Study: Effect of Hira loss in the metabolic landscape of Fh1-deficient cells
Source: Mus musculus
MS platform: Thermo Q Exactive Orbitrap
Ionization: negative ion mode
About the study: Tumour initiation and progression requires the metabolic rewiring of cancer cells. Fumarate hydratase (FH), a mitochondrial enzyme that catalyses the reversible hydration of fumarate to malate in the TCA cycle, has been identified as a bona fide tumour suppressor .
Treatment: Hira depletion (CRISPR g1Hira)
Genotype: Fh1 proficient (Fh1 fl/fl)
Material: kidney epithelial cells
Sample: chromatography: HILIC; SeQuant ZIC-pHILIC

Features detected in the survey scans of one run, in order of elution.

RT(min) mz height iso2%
1.41 451.153 1.6e5 -
1.41 298.073 1.6e5 -
1.41 255.124 1.6e5 -
1.41 894.587 1.6e5 -
1.41 528.275 1.6e5 -
1.41 762.494 1.4e5 -
1.41 195.139 1.4e5 -
1.41 251.129 1.1e5 -
1.41 750.529 1.1e5 -
1.41 529.131 1.1e5 -
1.41 271.156 1.0e5 -
1.41 869.533 9.2e4 -
1.43 846.588 9.2e5 -
1.43 621.306 7.3e5 -
1.43 597.306 5.8e5 -
1.43 341.307 4.4e5 -
1.43 778.561 4.3e5 -
1.43 389.328 3.6e5 -
1.43 804.577 3.5e5 -
1.43 421.242 2.8e5 -
1.43 98.813 2.2e5 -
1.43 522.285 2.2e5 102
1.43 329.234 2.0e5 -
1.43 285.135 1.7e5 -
1.43 125.900 1.6e5 -
1.43 427.235 1.6e5 -
1.43 767.527 1.6e5 -
1.43 409.224 1.5e5 -
1.43 830.593 1.5e5 -
1.43 247.171 1.5e5 -
1.43 207.139 1.4e5 -
1.43 524.301 1.4e5 -
1.43 351.185 1.3e5 -
1.43 738.495 1.3e5 -
1.43 88.063 1.3e5 -
1.43 552.275 1.3e5 -
1.43 832.572 1.3e5 -
1.43 420.245 1.3e5 -
1.43 343.322 1.2e5 -
1.43 132.868 1.2e5 -
